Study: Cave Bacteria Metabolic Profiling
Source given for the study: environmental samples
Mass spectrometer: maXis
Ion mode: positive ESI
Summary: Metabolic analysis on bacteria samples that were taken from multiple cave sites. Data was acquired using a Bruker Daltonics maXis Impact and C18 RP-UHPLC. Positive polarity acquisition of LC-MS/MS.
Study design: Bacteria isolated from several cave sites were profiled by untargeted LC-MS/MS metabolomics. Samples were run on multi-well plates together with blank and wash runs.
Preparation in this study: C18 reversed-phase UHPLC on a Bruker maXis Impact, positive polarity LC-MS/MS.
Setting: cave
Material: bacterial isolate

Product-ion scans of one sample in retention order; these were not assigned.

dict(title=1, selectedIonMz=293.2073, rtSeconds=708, mz=[115.965, 117.959, 211.946, 229.955, 116.967, 122.066, 125.960, 135.969, 247.973, 158.985, 184.082, 98.962, 133.975, 291.226, 247.091, 115.941, 151.110, 221.878], y=[100, 44, 10, 10, 8, 7, 7, 7, 7, 6, 6, 6, 6, 6, 6, 5, 5, 5])

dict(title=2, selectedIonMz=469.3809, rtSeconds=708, mz=[469.383, 201.025, 341.184, 132.997, 127.971, 156.998, 188.999, 190.999, 403.083, 284.068, 176.990, 268.123, 200.068, 249.148, 134.979, 180.986, 298.996, 425.113], y=[100, 10, 9, 8, 7, 7, 7, 7, 7, 7, 7, 7, 7, 7, 6, 6, 6, 6])

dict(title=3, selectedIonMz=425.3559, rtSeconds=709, mz=[425.358, 174.984, 173.011, 170.991, 185.009, 189.008, 116.970, 213.037, 158.012, 241.071, 239.058, 157.016, 281.104, 167.037, 315.125, 113.099, 141.015, 201.028], y=[100, 27, 26, 26, 22, 22, 18, 17, 17, 16, 16, 15, 15, 15, 14, 14, 14, 13])

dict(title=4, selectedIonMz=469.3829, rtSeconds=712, mz=[469.384, 467.537, 181.053, 217.029, 203.017, 361.199, 235.113, 174.993, 154.965, 191.006, 213.039, 187.003, 207.064, 225.049, 186.026, 169.039, 216.213, 317.023], y=[100, 21, 12, 10, 10, 9, 9, 9, 9, 9, 9, 8, 8, 8, 8, 8, 8, 8])

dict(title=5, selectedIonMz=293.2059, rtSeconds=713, mz=[115.965, 117.960, 133.975, 116.971, 95.085, 267.889, 247.976, 252.971, 109.099, 91.934, 119.953, 74.938, 185.988, 262.081, 254.289, 250.080, 107.084, 148.029], y=[100, 43, 22, 12, 12, 10, 10, 10, 10, 10, 10, 9, 9, 9, 9, 9, 9, 9])

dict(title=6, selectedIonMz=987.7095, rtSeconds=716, mz=[215.146, 244.159, 505.341, 679.457, 233.175, 175.139, 264.177, 389.248, 795.536, 158.106, 476.344, 738.511, 195.150, 447.289, 159.168, 115.076, 853.585, 186.124], y=[100, 89, 85, 72, 68, 66, 65, 58, 57, 54, 53, 51, 49, 47, 46, 44, 44, 43])

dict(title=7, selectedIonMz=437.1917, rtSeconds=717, mz=[437.191, 435.320, 204.023, 237.117, 168.004, 149.018, 182.105, 181.055, 230.047, 305.100, 161.000, 167.013, 185.000, 263.231, 315.164, 159.002, 176.117, 270.191], y=[100, 22, 14, 13, 12, 12, 11, 11, 10, 10, 10, 10, 9, 9, 9, 9, 9, 9])

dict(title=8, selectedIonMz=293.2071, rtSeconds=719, mz=[117.960, 115.964, 229.956, 189.163, 98.961, 119.957, 158.964, 126.972, 101.024, 95.102, 78.929, 116.972, 137.062, 159.080, 166.046, 279.151, 231.947, 222.124], y=[100, 82, 16, 14, 13, 12, 11, 11, 11, 10, 10, 10, 10, 9, 9, 9, 9, 9])

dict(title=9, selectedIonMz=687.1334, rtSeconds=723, mz=[687.136, 685.430, 117.090, 467.809, 157.108, 380.242, 429.273, 438.288, 505.333, 353.398, 563.368, 195.147, 350.214, 389.242, 206.147, 584.897, 564.389, 487.326], y=[100, 28, 12, 12, 9, 9, 8, 7, 7, 7, 7, 7, 7, 7, 7, 6, 6, 6])

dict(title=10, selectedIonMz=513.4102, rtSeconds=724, mz=[513.409, 256.264, 283.266, 284.263, 327.224, 83.048, 343.220, 84.047, 353.126, 227.087, 399.923, 203.130, 344.107, 163.002, 229.099, 303.186, 184.978, 161.046], y=[100, 21, 15, 12, 9, 8, 7, 6, 6, 6, 6, 6, 6, 5, 5, 5, 5, 5])

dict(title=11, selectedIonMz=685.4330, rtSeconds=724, mz=[685.432, 438.284, 389.246, 621.417, 380.243, 467.309, 409.262, 447.285, 505.330, 410.273, 496.828, 117.088, 351.219, 327.228, 244.167, 496.335, 554.886, 439.296], y=[100, 65, 64, 48, 45, 43, 42, 41, 39, 35, 34, 33, 32, 30, 30, 29, 27, 27])

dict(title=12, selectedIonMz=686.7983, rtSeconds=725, mz=[686.800, 467.299, 447.292, 438.783, 351.223, 438.283, 496.829, 684.645, 108.090, 380.242, 99.082, 621.416, 673.916, 466.320, 467.806, 583.889, 215.143, 468.313], y=[100, 32, 24, 21, 21, 20, 16, 15, 15, 15, 15, 15, 13, 13, 13, 13, 13, 13])

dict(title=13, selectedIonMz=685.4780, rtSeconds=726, mz=[438.784, 117.092, 351.226, 380.236, 389.250, 679.475, 467.306, 554.391, 410.265, 497.338, 621.404, 496.830, 108.090, 233.072, 525.350, 409.774, 313.197, 447.298], y=[100, 80, 80, 80, 77, 75, 72, 70, 64, 63, 58, 57, 56, 55, 52, 51, 50, 46])

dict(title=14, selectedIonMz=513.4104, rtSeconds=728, mz=[513.411, 256.259, 169.103, 229.014, 343.275, 299.208, 161.059, 308.153, 236.162, 133.084, 160.993, 469.388, 341.197, 368.160, 469.338, 278.105, 356.923, 391.238], y=[100, 15, 10, 9, 9, 9, 8, 8, 8, 8, 8, 8, 8, 8, 8, 7, 7, 7])

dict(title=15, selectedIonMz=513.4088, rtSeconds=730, mz=[513.412, 283.262, 256.263, 233.075, 328.227, 329.296, 323.160, 320.778, 301.145, 440.141, 285.916, 408.046, 469.372, 442.228, 101.066, 237.089, 213.111, 267.177], y=[100, 51, 40, 18, 12, 12, 12, 11, 11, 11, 11, 11, 10, 10, 10, 10, 10, 10])

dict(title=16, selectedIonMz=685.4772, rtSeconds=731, mz=[621.409, 496.326, 505.331, 186.119, 313.198, 447.291, 679.450, 380.242, 438.283, 564.383, 117.090, 554.373, 233.175, 389.245, 680.465, 583.396, 563.369, 438.793], y=[100, 74, 68, 66, 65, 64, 62, 59, 58, 58, 57, 48, 48, 46, 44, 42, 41, 39])

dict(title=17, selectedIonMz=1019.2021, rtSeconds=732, mz=[1019.205, 447.288, 563.389, 157.121, 117.090, 505.335, 448.304, 157.103, 687.466, 115.966, 159.132, 206.141, 256.063, 621.419, 175.134, 667.789, 912.621, 302.219], y=[100, 17, 14, 13, 12, 12, 11, 10, 10, 9, 9, 9, 9, 9, 8, 8, 8, 8])

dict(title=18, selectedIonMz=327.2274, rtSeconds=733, mz=[327.229, 233.899, 215.887, 325.213, 217.882, 243.886, 222.868, 116.969, 228.895, 174.993, 202.860, 230.887, 220.868, 211.882, 261.892, 210.885, 236.895, 238.879], y=[100, 24, 20, 18, 17, 17, 16, 16, 15, 12, 12, 12, 11, 11, 11, 10, 9, 8])

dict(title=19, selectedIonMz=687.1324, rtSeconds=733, mz=[687.132, 438.281, 685.431, 679.453, 563.371, 505.329, 117.089, 389.250, 621.410, 409.263, 447.292, 322.198, 331.205, 526.360, 467.813, 574.383, 564.370, 313.198], y=[100, 10, 9, 7, 7, 7, 6, 6, 5, 5, 5, 4, 4, 4, 4, 4, 4, 3])

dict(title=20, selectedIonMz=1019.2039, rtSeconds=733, mz=[1019.201, 679.452, 563.373, 117.087, 795.550, 1010.458, 157.105, 99.082, 621.416, 100.083, 332.250, 449.293, 322.211, 372.225, 175.126, 735.490, 851.014, 854.637], y=[100, 15, 14, 13, 12, 11, 10, 10, 10, 9, 9, 9, 9, 9, 8, 8, 8, 8])

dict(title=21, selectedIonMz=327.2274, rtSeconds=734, mz=[327.227, 325.214, 233.898, 115.964, 126.969, 215.887, 261.892, 243.885, 202.868, 245.037, 251.911, 230.869, 256.895, 263.041, 231.887, 235.896, 267.159, 192.873], y=[100, 20, 20, 15, 15, 14, 13, 12, 10, 10, 9, 8, 8, 7, 7, 7, 7, 6])

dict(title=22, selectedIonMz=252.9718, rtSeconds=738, mz=[115.964, 83.050, 137.058, 117.962, 127.979, 133.103, 196.103, 98.069, 122.098, 231.999, 219.036, 125.959, 240.094, 176.067, 223.124, 123.118, 133.983, 109.122], y=[100, 13, 12, 12, 12, 12, 11, 11, 10, 10, 10, 10, 10, 10, 9, 9, 9, 8])

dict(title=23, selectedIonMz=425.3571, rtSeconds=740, mz=[425.357, 189.007, 172.049, 213.040, 361.206, 173.013, 211.021, 86.099, 157.015, 160.991, 174.988, 176.984, 187.043, 141.002, 225.097, 345.196, 195.064, 265.146], y=[100, 24, 20, 20, 17, 17, 17, 16, 16, 15, 15, 14, 12, 12, 11, 11, 11, 11])

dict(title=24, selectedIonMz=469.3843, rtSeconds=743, mz=[469.384, 90.976, 301.215, 162.997, 368.354, 172.989, 147.010, 358.197, 255.119, 223.014, 156.978, 202.994, 360.198, 422.240, 189.002, 229.052, 315.135, 401.125], y=[100, 11, 8, 7, 7, 7, 7, 6, 6, 6, 6, 6, 6, 6, 6, 6, 5, 5])

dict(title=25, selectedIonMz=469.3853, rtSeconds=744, mz=[469.383, 423.818, 341.174, 172.981, 197.101, 101.070, 174.005, 186.992, 289.115, 330.108, 168.063, 165.017, 311.048, 363.195, 191.020, 235.052, 258.051, 356.247], y=[100, 11, 10, 8, 8, 8, 7, 7, 7, 7, 7, 7, 7, 7, 6, 6, 6, 6])

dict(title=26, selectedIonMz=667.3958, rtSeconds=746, mz=[667.393, 343.215, 327.223, 373.229, 365.131, 441.175, 133.100, 177.124, 227.108, 245.079, 338.181, 361.175, 485.369, 429.155, 467.290, 359.206, 623.036, 261.254], y=[100, 30, 17, 16, 15, 13, 12, 12, 12, 12, 11, 11, 11, 10, 10, 10, 10, 10])

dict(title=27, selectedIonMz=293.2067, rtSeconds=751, mz=[115.963, 117.960, 119.955, 126.091, 133.974, 247.121, 222.145, 98.961, 149.027, 291.146, 291.268, 208.100, 118.965, 175.100, 236.868, 236.077, 235.115, 248.119], y=[100, 82, 35, 15, 14, 14, 13, 12, 12, 12, 12, 11, 10, 10, 10, 10, 10, 10])

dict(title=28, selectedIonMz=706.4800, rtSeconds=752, mz=[706.476, 467.809, 607.388, 380.749, 551.323, 447.285, 608.402, 87.042, 400.265, 234.184, 553.856, 437.193, 468.799, 437.072, 132.032, 524.331, 353.155, 687.476], y=[100, 26, 23, 21, 19, 18, 17, 16, 16, 15, 14, 14, 14, 14, 13, 13, 13, 13])

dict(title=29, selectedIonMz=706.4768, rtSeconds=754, mz=[706.480, 496.329, 641.422, 582.370, 663.443, 552.321, 351.227, 437.779, 468.919, 331.204, 429.774, 607.537, 621.419, 679.457, 117.093, 380.229, 333.195, 438.197], y=[100, 20, 18, 17, 16, 15, 14, 14, 14, 14, 13, 13, 12, 12, 12, 12, 12, 12])

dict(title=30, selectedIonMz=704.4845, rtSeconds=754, mz=[327.225, 389.255, 373.231, 409.264, 679.451, 343.213, 291.232, 322.696, 448.292, 496.826, 186.124, 467.304, 371.738, 380.248, 505.330, 438.783, 409.758, 621.425], y=[100, 99, 83, 83, 71, 67, 63, 62, 61, 60, 57, 56, 54, 54, 54, 51, 47, 46])

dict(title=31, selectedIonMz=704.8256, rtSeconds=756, mz=[233.175, 505.323, 380.240, 327.225, 371.237, 438.790, 467.301, 351.219, 175.136, 563.381, 438.286, 313.196, 409.261, 445.292, 621.414, 117.089, 331.207, 632.935], y=[100, 89, 88, 87, 83, 81, 75, 71, 69, 68, 66, 65, 65, 59, 58, 56, 55, 55])

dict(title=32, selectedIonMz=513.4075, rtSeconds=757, mz=[513.405, 283.259, 256.261, 343.223, 345.198, 169.167, 228.229, 146.921, 309.095, 284.269, 327.214, 419.947, 275.885, 468.183, 470.371, 242.174, 181.138, 400.123], y=[100, 28, 23, 13, 12, 11, 10, 9, 9, 9, 9, 9, 9, 9, 8, 8, 8, 7])

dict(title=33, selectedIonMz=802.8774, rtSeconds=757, mz=[802.883, 438.279, 612.924, 130.921, 380.237, 447.308, 186.121, 97.068, 117.092, 496.819, 273.191, 173.156, 467.813, 800.480, 796.545, 157.100, 322.199, 185.119], y=[100, 44, 30, 26, 26, 24, 24, 23, 23, 22, 21, 21, 21, 21, 20, 20, 20, 19])

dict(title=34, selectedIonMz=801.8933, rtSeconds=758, mz=[795.552, 612.426, 496.824, 583.893, 467.313, 186.120, 761.586, 438.282, 799.479, 641.933, 108.084, 737.484, 351.216, 661.448, 215.164, 379.732, 497.313, 342.718], y=[100, 94, 93, 89, 87, 73, 70, 68, 68, 65, 61, 61, 60, 60, 59, 59, 58, 57])

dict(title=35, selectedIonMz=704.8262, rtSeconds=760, mz=[186.122, 429.276, 447.284, 351.224, 563.379, 409.263, 505.329, 679.455, 371.241, 380.244, 115.075, 389.243, 438.289, 117.089, 437.267, 313.197, 175.135, 244.162], y=[100, 98, 92, 88, 86, 78, 76, 64, 62, 62, 58, 56, 56, 54, 52, 49, 48, 48])

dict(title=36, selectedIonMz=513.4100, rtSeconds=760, mz=[513.409, 256.262, 283.260, 328.222, 327.221, 134.971, 158.964, 329.238, 511.443, 137.137, 251.127, 257.268, 248.172, 109.097, 229.238, 346.234, 235.097, 493.284], y=[100, 24, 18, 11, 10, 10, 9, 9, 9, 8, 8, 8, 8, 7, 7, 7, 7, 7])

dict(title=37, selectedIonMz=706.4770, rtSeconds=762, mz=[706.478, 186.121, 117.089, 563.378, 380.246, 505.327, 496.329, 447.292, 467.301, 525.345, 524.358, 525.845, 380.742, 438.786, 313.700, 679.454, 704.808, 641.433], y=[100, 8, 7, 6, 6, 6, 5, 5, 5, 5, 4, 4, 4, 4, 4, 4, 4, 3])

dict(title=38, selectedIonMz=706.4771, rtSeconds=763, mz=[706.478, 380.750, 322.203, 496.325, 467.302, 447.286, 409.263, 554.371, 679.458, 505.329, 525.840, 409.765, 380.246, 448.291, 291.225, 117.092, 621.412, 157.104], y=[100, 8, 7, 7, 7, 7, 6, 6, 5, 5, 5, 5, 5, 5, 4, 4, 4, 4])

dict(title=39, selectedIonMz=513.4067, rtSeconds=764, mz=[513.409, 256.260, 283.254, 343.216, 510.585, 174.013, 511.341, 123.115, 107.086, 210.184, 442.311, 319.803, 206.044, 328.088, 228.100, 336.808, 283.160, 284.263], y=[100, 27, 15, 13, 11, 11, 10, 10, 10, 10, 9, 9, 9, 9, 9, 8, 8, 8])

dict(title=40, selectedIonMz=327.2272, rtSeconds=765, mz=[327.227, 325.209, 245.878, 126.967, 100.957, 117.959, 243.886, 251.907, 115.963, 232.883, 235.887, 261.890, 246.884, 238.877, 234.894, 220.866, 192.872, 215.888], y=[100, 19, 11, 10, 10, 10, 10, 9, 9, 9, 9, 9, 9, 8, 8, 8, 8, 8])

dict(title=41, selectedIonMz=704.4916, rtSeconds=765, mz=[389.247, 467.304, 438.287, 679.452, 496.323, 505.328, 233.174, 409.266, 621.411, 380.243, 331.209, 438.783, 313.203, 448.294, 186.122, 429.780, 496.842, 679.561], y=[100, 94, 84, 83, 69, 65, 63, 57, 56, 53, 50, 46, 44, 42, 41, 40, 40, 40])

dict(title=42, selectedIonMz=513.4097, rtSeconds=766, mz=[513.409, 283.261, 256.261, 343.226, 327.219, 90.982, 284.258, 69.913, 154.967, 381.798, 170.188, 89.058, 403.253, 275.925, 102.086, 241.068, 299.188, 302.052], y=[100, 30, 17, 14, 11, 10, 10, 9, 9, 8, 8, 8, 8, 7, 7, 7, 7, 7])

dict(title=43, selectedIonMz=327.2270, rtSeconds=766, mz=[327.228, 215.890, 230.866, 325.212, 243.881, 220.867, 192.869, 194.868, 210.881, 235.894, 238.878, 228.894, 233.897, 116.971, 118.965, 217.882, 244.879, 259.890], y=[100, 20, 17, 15, 12, 11, 10, 10, 10, 10, 9, 8, 8, 8, 7, 7, 7, 7])

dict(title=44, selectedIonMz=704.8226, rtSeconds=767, mz=[438.286, 505.336, 679.454, 447.287, 467.306, 496.321, 525.347, 409.268, 389.248, 621.413, 563.373, 117.090, 371.240, 380.240, 327.227, 186.126, 583.898, 351.225], y=[100, 90, 77, 69, 68, 62, 62, 61, 58, 55, 45, 39, 38, 38, 36, 35, 34, 34])

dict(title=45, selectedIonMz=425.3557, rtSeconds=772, mz=[425.358, 130.999, 167.041, 199.021, 170.996, 141.021, 181.909, 208.040, 288.067, 117.965, 172.989, 185.013, 213.025, 142.996, 158.997, 153.027, 170.978, 176.984], y=[100, 20, 19, 19, 17, 17, 14, 14, 14, 13, 13, 13, 12, 12, 12, 12, 12, 12])

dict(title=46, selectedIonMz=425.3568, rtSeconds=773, mz=[425.355, 192.998, 189.001, 199.027, 176.980, 131.001, 167.045, 186.981, 187.017, 169.100, 270.108, 315.188, 157.986, 142.000, 259.112, 125.983, 213.015, 223.031], y=[100, 17, 15, 14, 14, 13, 12, 12, 11, 10, 10, 10, 9, 9, 9, 9, 9, 9])

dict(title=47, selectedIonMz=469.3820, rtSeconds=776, mz=[469.384, 467.529, 357.204, 186.794, 467.250, 189.005, 170.019, 185.012, 227.108, 223.097, 245.081, 343.205, 162.991, 185.997, 466.535, 210.969, 467.139, 355.096], y=[100, 12, 10, 8, 8, 8, 7, 7, 7, 7, 7, 7, 7, 7, 7, 6, 6, 6])

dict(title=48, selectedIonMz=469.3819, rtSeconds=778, mz=[469.382, 90.978, 176.006, 301.219, 187.008, 339.178, 171.001, 123.117, 162.984, 104.972, 230.246, 257.087, 197.009, 329.241, 341.180, 467.280, 195.062, 337.132], y=[100, 12, 11, 10, 10, 10, 9, 7, 7, 7, 7, 6, 6, 6, 6, 6, 6, 6])

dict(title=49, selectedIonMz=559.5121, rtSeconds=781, mz=[559.512, 557.433, 327.222, 302.155, 467.164, 327.184, 357.234, 211.029, 377.264, 233.075, 395.229, 557.345, 256.068, 324.193, 285.149, 237.082, 457.309, 247.086], y=[100, 29, 11, 6, 6, 6, 6, 6, 6, 6, 6, 6, 6, 6, 5, 5, 5, 5])

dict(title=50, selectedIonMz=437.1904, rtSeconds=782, mz=[437.189, 327.224, 339.146, 82.943, 303.113, 304.127, 390.113, 174.991, 331.171, 314.172, 104.992, 229.134, 313.158, 119.088, 213.084, 233.077, 279.213, 354.728], y=[100, 13, 12, 12, 12, 12, 12, 11, 11, 10, 10, 10, 10, 10, 10, 10, 10, 10])

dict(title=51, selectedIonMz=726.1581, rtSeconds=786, mz=[685.429, 686.438, 726.159, 467.306, 389.255, 706.481, 351.231, 687.421, 497.328, 706.141, 371.737, 467.374, 303.202, 371.238, 447.276, 255.105, 438.276, 380.746], y=[100, 83, 83, 39, 37, 28, 27, 26, 26, 26, 25, 25, 24, 24, 24, 24, 24, 23])

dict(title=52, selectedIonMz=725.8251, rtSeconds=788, mz=[725.823, 685.429, 574.375, 686.426, 351.229, 175.136, 158.130, 706.146, 391.126, 593.197, 554.392, 635.853, 582.877, 342.219, 322.199, 117.092, 157.142, 466.296], y=[100, 47, 22, 21, 21, 19, 16, 15, 15, 13, 13, 13, 12, 12, 11, 11, 11, 11])

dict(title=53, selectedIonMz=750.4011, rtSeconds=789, mz=[709.373, 711.375, 710.376, 712.376, 631.411, 747.612, 710.057, 644.039, 706.472, 711.512, 693.339, 712.440, 272.150, 706.180, 289.208, 291.226, 283.266, 692.764], y=[100, 53, 29, 15, 4, 4, 4, 4, 4, 3, 3, 3, 3, 3, 3, 3, 3, 3])

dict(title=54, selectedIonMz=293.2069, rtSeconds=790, mz=[115.962, 117.960, 229.954, 97.958, 127.956, 247.980, 187.882, 208.157, 235.197, 119.951, 148.959, 167.988, 194.070, 104.992, 133.975, 226.120, 231.955, 93.073], y=[100, 31, 14, 13, 12, 11, 11, 10, 10, 10, 10, 10, 9, 9, 9, 9, 9, 9])

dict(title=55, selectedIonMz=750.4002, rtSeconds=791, mz=[709.372, 711.372, 710.377, 712.375, 713.373, 327.225, 709.504, 693.341, 750.402, 384.464, 689.779, 706.248, 282.841, 706.544, 727.385, 329.194, 411.198, 707.146], y=[100, 67, 61, 20, 5, 4, 3, 3, 3, 3, 3, 3, 3, 3, 3, 3, 3, 3])

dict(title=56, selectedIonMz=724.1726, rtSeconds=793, mz=[685.429, 389.251, 438.286, 496.322, 447.297, 622.427, 525.347, 686.431, 233.174, 554.368, 467.305, 351.223, 640.934, 690.464, 468.297, 505.333, 371.236, 389.317], y=[100, 83, 64, 63, 59, 56, 55, 55, 48, 48, 44, 41, 40, 40, 39, 36, 34, 34])

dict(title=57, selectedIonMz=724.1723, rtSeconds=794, mz=[685.430, 409.270, 186.120, 496.318, 351.228, 389.247, 373.228, 686.421, 621.409, 686.455, 679.449, 438.288, 676.190, 583.389, 622.409, 157.102, 720.472, 400.252], y=[100, 84, 76, 75, 70, 61, 60, 58, 58, 58, 52, 48, 48, 48, 48, 43, 43, 41])

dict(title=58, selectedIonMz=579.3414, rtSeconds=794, mz=[579.345, 327.223, 301.139, 255.056, 245.118, 343.218, 281.136, 295.099, 104.994, 147.910, 354.972, 152.986, 345.198, 576.832, 250.167, 577.367, 248.131, 321.236], y=[100, 21, 20, 17, 15, 13, 13, 12, 12, 12, 12, 12, 11, 11, 11, 10, 10, 10])

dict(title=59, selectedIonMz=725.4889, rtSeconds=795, mz=[725.489, 685.423, 117.091, 525.338, 438.287, 389.251, 505.327, 409.761, 506.327, 686.425, 380.248, 447.286, 496.322, 342.214, 445.274, 373.225, 554.360, 351.223], y=[100, 12, 12, 11, 10, 10, 8, 8, 8, 8, 8, 7, 7, 7, 7, 7, 6, 6])

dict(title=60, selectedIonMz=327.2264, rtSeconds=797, mz=[327.226, 325.212, 215.888, 192.871, 210.882, 216.887, 230.864, 115.963, 126.965, 238.878, 137.094, 256.262, 221.866, 117.961, 219.883, 261.892, 220.865, 255.133], y=[100, 27, 23, 16, 12, 11, 11, 11, 11, 10, 9, 9, 9, 8, 8, 8, 7, 7])

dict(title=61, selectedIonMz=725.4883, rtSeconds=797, mz=[725.488, 389.245, 409.262, 438.289, 117.089, 467.302, 175.133, 380.238, 685.432, 621.416, 721.267, 157.120, 467.802, 525.841, 582.389, 679.446, 390.253, 468.312], y=[100, 15, 14, 10, 10, 10, 9, 9, 8, 8, 7, 7, 7, 6, 6, 6, 6, 6])

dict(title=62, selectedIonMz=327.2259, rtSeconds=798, mz=[327.225, 215.888, 325.209, 116.968, 220.868, 228.894, 233.898, 243.881, 210.883, 174.863, 261.889, 192.869, 235.890, 281.195, 234.903, 244.879, 128.966, 224.869], y=[100, 25, 22, 16, 13, 13, 12, 10, 10, 9, 8, 7, 6, 6, 6, 6, 6, 6])

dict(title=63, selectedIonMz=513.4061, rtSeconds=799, mz=[513.408, 256.263, 257.264, 283.264, 343.222, 158.964, 511.347, 211.096, 328.231, 250.182, 287.025, 181.089, 225.048, 255.067, 379.284, 285.271, 204.946, 225.985], y=[100, 14, 11, 10, 9, 8, 7, 7, 7, 7, 6, 6, 6, 6, 6, 6, 5, 5])

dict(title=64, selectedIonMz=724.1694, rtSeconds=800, mz=[438.780, 409.259, 380.238, 409.767, 117.088, 233.173, 438.300, 505.328, 186.118, 331.208, 686.425, 621.407, 685.424, 389.248, 447.291, 622.429, 438.275, 496.319], y=[100, 66, 65, 59, 55, 54, 53, 53, 47, 46, 46, 43, 42, 42, 39, 38, 37, 37])

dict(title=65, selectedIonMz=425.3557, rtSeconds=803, mz=[425.355, 189.000, 341.195, 198.998, 189.018, 95.086, 158.990, 174.993, 271.098, 190.904, 116.997, 343.184, 158.065, 145.015, 205.014, 253.077, 148.990, 135.077], y=[100, 24, 22, 17, 15, 14, 14, 14, 13, 12, 12, 12, 11, 11, 11, 11, 11, 10])

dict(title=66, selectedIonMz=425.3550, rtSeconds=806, mz=[425.356, 184.986, 223.093, 170.993, 185.007, 189.006, 315.192, 199.022, 167.042, 117.963, 212.070, 159.000, 343.193, 186.988, 166.989, 173.007, 180.987, 181.054], y=[100, 15, 13, 11, 11, 11, 10, 10, 9, 8, 8, 8, 8, 8, 7, 7, 7, 7])

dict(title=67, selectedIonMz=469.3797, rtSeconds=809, mz=[469.381, 345.205, 162.000, 185.014, 283.085, 402.146, 241.080, 466.525, 132.001, 187.001, 217.048, 281.105, 143.003, 284.733, 423.133, 181.030, 170.992, 299.142], y=[100, 11, 9, 9, 8, 8, 8, 8, 7, 7, 7, 7, 7, 7, 7, 7, 7, 7])

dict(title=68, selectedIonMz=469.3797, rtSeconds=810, mz=[469.380, 466.534, 301.210, 354.253, 172.994, 115.961, 331.169, 335.167, 136.118, 167.017, 185.006, 184.981, 90.983, 343.085, 147.043, 293.193, 352.982, 184.896], y=[100, 21, 12, 8, 7, 7, 7, 6, 6, 6, 6, 6, 6, 6, 5, 5, 5, 5])

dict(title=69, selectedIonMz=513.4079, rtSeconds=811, mz=[513.405, 283.261, 256.260, 240.997, 284.265, 344.219, 312.096, 343.222, 312.285, 162.051, 140.071, 255.054, 457.274, 443.144, 464.507, 102.087, 233.180, 311.289], y=[100, 21, 15, 9, 9, 9, 9, 9, 8, 8, 8, 8, 8, 8, 8, 7, 7, 7])

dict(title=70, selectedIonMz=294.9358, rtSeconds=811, mz=[115.962, 117.960, 119.955, 249.953, 127.961, 195.960, 229.962, 120.956, 146.995, 206.994, 144.079, 179.094, 215.035, 213.945, 247.966, 254.283, 186.001, 225.125], y=[100, 59, 31, 14, 12, 12, 12, 11, 11, 11, 10, 10, 10, 10, 10, 10, 10, 10])

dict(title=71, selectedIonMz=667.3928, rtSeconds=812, mz=[667.396, 373.223, 301.160, 174.010, 367.117, 367.152, 371.212, 190.893, 366.135, 584.058, 229.200, 343.244, 509.937, 329.238, 665.596, 321.232, 215.114, 311.148], y=[100, 15, 12, 12, 11, 11, 11, 11, 10, 10, 10, 10, 10, 10, 9, 9, 9, 9])

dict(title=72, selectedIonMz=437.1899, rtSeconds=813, mz=[437.189, 166.091, 267.108, 435.345, 161.008, 171.000, 197.019, 131.051, 159.081, 323.209, 90.979, 229.078, 303.113, 408.180, 231.066, 176.058, 299.128, 327.230], y=[100, 8, 8, 8, 7, 7, 7, 7, 7, 7, 7, 7, 7, 7, 6, 6, 6, 6])

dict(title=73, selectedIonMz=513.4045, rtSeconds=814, mz=[513.406, 256.261, 283.262, 284.267, 274.273, 343.216, 184.140, 257.262, 76.097, 445.220, 492.096, 158.967, 343.818, 185.080, 259.140, 303.230, 423.988, 213.148], y=[100, 20, 20, 14, 12, 10, 8, 8, 8, 7, 7, 7, 7, 7, 7, 6, 6, 6])

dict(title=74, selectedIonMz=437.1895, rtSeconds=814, mz=[437.191, 327.226, 267.104, 435.322, 90.978, 255.057, 304.113, 214.252, 267.068, 379.216, 203.094, 174.995, 229.151, 188.001, 325.206, 161.015, 301.136, 184.982], y=[100, 18, 17, 12, 12, 10, 10, 10, 9, 9, 9, 8, 8, 8, 8, 8, 8, 8])
